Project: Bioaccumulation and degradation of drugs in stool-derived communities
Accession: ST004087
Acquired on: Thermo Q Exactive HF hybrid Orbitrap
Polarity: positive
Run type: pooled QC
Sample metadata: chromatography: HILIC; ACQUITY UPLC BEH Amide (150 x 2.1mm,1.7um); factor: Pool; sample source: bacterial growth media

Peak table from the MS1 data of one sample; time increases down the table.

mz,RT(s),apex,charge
413.203,163,6.0e5,-
272.124,163,4.7e5,-
297.108,163,4.5e5,-
608.296,163,3.7e5,-
388.219,163,3.6e5,-
430.230,164,3.5e6,1
390.187,164,3.1e6,1
528.266,164,2.0e6,1
571.309,164,1.9e6,-
301.150,164,1.6e6,-
488.288,164,1.6e6,-
450.256,164,1.5e6,-
662.326,164,1.5e6,1
284.197,164,1.0e6,-
458.224,164,8.6e5,-
868.404,164,8.2e5,1
282.181,164,6.9e5,-
224.113,164,5.1e5,-
239.114,164,4.9e5,-
274.152,164,4.7e5,-
188.092,164,4.3e5,-
438.235,164,4.2e5,-
472.204,164,3.5e5,-
357.177,164,2.8e6,1
162.076,164,1.2e6,-
559.327,164,9.8e5,1
515.283,164,5.7e5,-
424.193,164,4.7e5,-
269.124,164,4.3e5,-
387.151,164,4.3e5,-
241.130,164,4.3e5,-
278.124,164,3.7e5,-
302.145,164,3.3e5,-
91.552,165,2.1e6,-
110.071,165,1.5e6,-
212.176,165,1.5e6,-
91.554,165,1.4e6,-
275.135,165,1.3e6,-
316.150,165,1.2e6,-
251.150,165,1.2e6,-
393.250,165,7.9e5,-
516.267,165,6.6e5,-
227.139,165,5.8e5,-
338.135,165,5.3e5,-
406.182,165,4.9e5,-
354.079,165,4.8e5,-
288.167,165,4.8e5,-
234.124,165,4.6e5,-
388.195,165,4.4e5,-
223.155,165,4.3e5,-
64.703,165,4.1e5,-
91.803,165,3.8e5,-
266.186,165,4.7e6,1
310.140,165,3.2e6,-
431.214,165,1.8e6,-
231.111,165,1.7e6,-
595.321,165,1.7e6,-
157.097,165,1.5e6,-
543.277,165,1.5e6,1
263.114,165,1.4e6,-
478.230,165,1.3e6,-
416.286,165,1.3e6,1
659.335,165,1.2e6,-
129.102,165,1.2e6,-
375.239,165,1.2e6,-
328.198,165,8.7e5,-
64.702,165,8.5e5,-
218.114,165,8.4e5,-
386.203,165,7.7e5,-
193.132,165,7.3e5,-
295.249,165,6.8e5,-
471.256,165,6.7e5,-
279.145,165,6.6e5,-
284.122,165,6.6e5,-
474.329,165,6.4e5,-
430.302,165,6.1e5,-
265.130,165,5.5e5,-
322.143,165,5.4e5,-
458.309,165,5.3e5,-
490.251,165,4.7e5,-
638.423,165,4.4e5,-
89.060,165,4.3e5,-
447.209,165,3.9e5,-
451.265,165,3.7e5,-
461.225,165,3.3e5,-
334.161,166,4.9e6,1
359.265,166,4.6e6,1
336.228,166,4.2e6,-
142.098,166,3.7e6,-
345.250,166,3.3e6,1
437.251,166,3.2e6,1
573.314,166,2.6e6,1
360.150,166,2.4e6,-
422.249,166,2.3e6,-
357.250,166,2.1e6,1
120.081,166,1.8e6,-
446.224,166,1.5e6,-
557.366,166,1.3e6,-
361.208,166,1.2e6,-
687.333,166,1.2e6,-
562.272,166,8.8e5,-
385.256,166,7.3e5,-
363.187,166,5.1e5,-
326.135,166,4.5e5,-
502.323,166,4.4e5,-
647.324,166,4.0e5,-
319.715,166,3.5e5,-
445.229,166,3.3e5,-
287.117,166,1.4e6,-
357.188,166,1.3e6,-
124.087,166,1.1e6,-
182.985,166,6.3e5,-
258.155,166,6.3e5,-
253.129,166,5.7e5,-
274.176,166,4.2e5,-
272.135,166,4.4e6,-
465.165,166,3.9e6,1
149.027,166,3.7e6,-
374.689,166,3.1e6,2
253.093,166,2.4e6,-
368.230,166,2.4e6,-
233.150,166,2.1e6,-
304.161,166,1.3e6,-
331.099,166,1.3e6,-
653.362,166,1.2e6,-
188.035,166,1.2e6,-
432.208,166,9.4e5,-
170.165,166,9.1e5,-
303.146,166,8.5e5,-
74.024,166,7.3e5,-
334.144,166,6.7e5,-
454.193,166,4.0e5,-
248.113,166,3.7e5,-
340.198,167,4.7e6,1
230.186,167,4.3e6,-
376.171,167,3.1e6,-
274.092,167,2.4e6,-
231.098,167,2.3e6,-
328.694,167,2.2e6,2
364.161,167,2.1e6,-
383.204,167,2.1e6,-
502.251,167,1.8e6,-
345.177,167,1.6e6,-
361.198,167,1.5e6,-
265.085,167,1.3e6,-
487.217,167,1.3e6,-
722.318,167,1.2e6,-
693.249,167,1.1e6,-
423.260,167,1.1e6,-
259.275,167,9.9e5,-
179.128,167,9.8e5,-
327.166,167,8.8e5,-
499.259,167,7.8e5,-
333.166,167,7.7e5,-
180.087,167,7.5e5,-
502.216,167,5.5e5,-
409.182,167,5.3e5,-
174.095,167,3.7e5,-
184.073,167,3.0e6,-
656.380,167,2.8e6,1
389.203,167,2.5e6,-
263.106,167,2.4e6,1
519.229,167,1.7e6,-
623.317,167,9.3e5,-
256.953,167,8.6e5,-
433.193,167,6.9e5,-
152.108,167,5.7e5,-
424.220,167,4.9e5,-
268.105,167,3.4e5,-
125.000,168,2.2e6,-
545.308,168,1.9e6,-
252.171,168,1.8e6,-
198.124,168,1.5e6,-
612.300,168,1.3e6,-
64.778,168,1.1e6,-
64.779,168,7.6e5,-
390.752,168,5.6e5,-
316.163,168,4.9e5,-
259.107,168,3.5e6,-
477.219,168,1.5e6,-
488.307,168,8.8e5,-
650.368,168,8.2e5,2
573.288,168,6.6e5,-
136.062,168,6.5e5,-
409.245,168,5.5e5,-
435.209,168,5.1e5,-
213.016,168,4.7e5,-
430.277,168,4.5e5,-
687.392,168,4.3e5,-
149.023,168,3.7e5,-
190.119,168,4.9e6,-
109.069,168,3.5e6,-
333.192,168,2.4e6,-
329.182,168,1.5e6,-
239.139,168,1.4e6,-
608.296,168,1.3e6,-
227.103,168,1.3e6,-
325.043,168,1.3e6,-
440.225,168,1.1e6,-
61.032,168,9.0e5,-
83.061,168,9.0e5,-
467.261,168,8.9e5,-
579.828,168,8.7e5,-
289.151,168,8.5e5,-
226.155,168,8.0e5,-
423.235,168,7.2e5,-
370.209,168,7.0e5,-
415.227,168,6.5e5,-
292.150,168,6.4e5,-
303.155,168,6.2e5,-
780.498,168,6.1e5,-
61.033,168,6.1e5,-
72.051,168,4.7e5,-
837.432,168,4.2e5,-
319.140,169,2.6e6,-
588.299,169,1.5e6,-
453.246,169,1.2e6,-
274.140,169,1.1e6,-
377.203,169,8.1e5,-
245.126,169,7.9e5,-
486.233,169,7.1e5,-
359.156,169,7.1e5,-
660.320,169,7.0e5,-
70.029,169,6.3e5,-
442.277,169,6.0e5,-
261.194,169,5.5e5,-
408.198,169,5.5e5,-
63.203,169,5.3e5,-
65.050,169,4.8e5,-
457.241,169,4.6e5,-
156.077,169,4.6e5,-
456.293,169,4.3e5,-
256.945,169,4.3e5,-
63.204,169,4.2e5,-
132.105,169,3.5e5,-
116.034,169,4.1e6,-
151.079,169,2.6e6,-
385.129,169,2.5e6,-
362.156,169,2.3e6,-
302.135,169,1.4e6,-
436.240,169,1.4e6,-
199.083,169,1.1e6,-
192.087,169,9.6e5,-
299.101,169,7.9e5,-
155.043,169,7.8e5,-
65.048,169,7.5e5,-
239.150,169,7.1e5,-
531.278,169,7.0e5,-
387.199,169,6.9e5,-
72.050,169,6.0e5,-
346.161,169,4.8e5,-
631.323,169,3.3e6,1
389.251,169,2.8e6,-
275.125,169,1.6e6,-
620.277,169,1.5e6,-
149.058,169,1.0e6,-
131.034,169,7.5e5,-
509.272,169,5.8e5,-
367.171,169,5.6e5,-
448.183,169,5.2e5,-
85.029,169,5.2e5,-
241.658,169,5.2e5,-
504.230,169,5.0e5,-
171.076,169,4.7e5,-
352.198,169,4.0e5,-
359.240,170,3.6e6,-
188.176,170,3.5e6,-
283.650,170,2.1e6,-
201.087,170,2.0e6,-
678.321,170,1.8e6,1
428.287,170,1.2e6,-
343.173,170,1.2e6,-
402.271,170,1.1e6,-
189.087,170,9.4e5,-
417.198,170,6.4e5,-
371.240,170,6.4e5,-
422.240,170,6.2e5,-
545.257,170,6.1e5,-
454.237,170,5.3e5,-
113.071,170,4.9e5,-
377.222,170,4.2e5,-
312.192,170,3.8e5,-
159.076,170,4.1e6,-
203.139,170,3.4e6,-
301.151,170,3.1e6,1
282.118,170,2.7e6,-
238.155,170,2.5e6,-
566.293,170,2.0e6,1
198.053,170,1.6e6,-
379.209,170,1.6e6,-
373.256,170,1.2e6,-
408.234,170,1.2e6,-
359.192,170,1.1e6,-
218.186,170,9.1e5,-
419.177,170,9.1e5,-
228.171,170,8.9e5,-
178.090,170,8.7e5,-
354.214,170,8.5e5,-
431.119,170,7.1e5,-
460.313,170,6.9e5,-
388.219,170,6.5e5,-
365.218,170,5.7e5,-
254.150,170,5.2e5,-
238.045,170,4.5e5,-
446.295,170,3.8e5,-
442.302,170,3.8e5,-
326.182,171,4.2e6,1
204.098,171,2.4e6,-
458.224,171,2.0e6,-
131.129,171,1.8e6,-
212.139,171,1.6e6,-
364.153,171,1.6e6,-
415.194,171,1.5e6,1
447.227,171,1.1e6,2
458.297,171,6.2e5,-
460.234,171,5.5e5,-
99.303,171,5.2e5,-
391.182,171,4.8e5,-
99.305,171,4.2e5,-
272.124,171,3.8e5,-
473.309,171,3.7e5,-
287.172,171,3.5e5,-
552.230,171,4.6e6,1
170.092,171,3.2e6,-
454.302,171,2.9e6,1
723.365,171,2.8e6,3
274.212,171,2.6e6,-
341.218,171,2.6e6,1
713.419,171,2.1e6,1
227.655,171,2.0e6,2
315.166,171,1.9e6,-
403.230,171,1.6e6,1
213.171,171,1.4e6,-
343.234,171,1.3e6,-
511.250,171,1.3e6,1
211.108,171,1.0e6,-
446.225,171,9.9e5,-
533.266,171,9.4e5,-
131.333,171,7.0e5,-
164.129,171,7.0e5,-
649.864,171,6.7e5,-
374.204,171,5.8e5,-
434.224,171,5.7e5,-
385.220,171,5.6e5,-
131.336,171,4.8e5,-
189.123,171,4.1e5,-
172.121,171,3.9e5,-
452.251,171,3.5e5,-
361.245,171,4.5e6,1
331.234,171,4.5e6,1
334.161,171,3.7e6,1
644.307,171,3.5e6,1
290.135,171,3.1e6,1
463.204,171,2.1e6,1
387.187,171,1.7e6,-
502.298,171,1.1e6,-
519.293,171,1.1e6,1
428.214,171,1.1e6,-
319.150,171,1.1e6,-
450.257,171,1.1e6,-
351.203,171,9.4e5,-
679.684,171,9.0e5,3
405.782,171,6.0e5,-
157.134,171,5.8e5,-
137.610,171,4.5e5,-
757.374,171,4.3e5,-
417.246,172,4.5e6,1
252.108,172,3.2e6,1
428.262,172,2.2e6,1
442.748,172,2.1e6,2
234.097,172,1.7e6,-
443.218,172,1.6e6,2
348.070,172,1.5e6,-
278.135,172,1.2e6,-
288.228,172,8.9e5,-
287.117,172,8.3e5,-
214.634,172,7.6e5,-
403.182,172,7.4e5,-
174.160,172,6.7e5,-
507.269,172,6.6e5,-
372.188,172,6.3e5,-
596.377,172,5.6e5,-
669.356,172,5.0e5,-
427.230,172,4.4e5,-
529.334,172,4.2e5,-
268.166,172,3.8e5,-
356.193,172,4.6e6,1
416.214,172,2.3e6,1
600.299,172,1.8e6,1
418.266,172,1.4e6,1
724.316,172,1.2e6,1
365.106,172,1.2e6,-
398.204,172,1.1e6,-
559.272,172,9.2e5,-
358.172,172,8.3e5,-
318.130,172,7.2e5,-
300.167,172,6.6e5,-
325.113,172,6.1e5,-
485.235,172,6.0e5,-
352.727,172,5.6e5,-
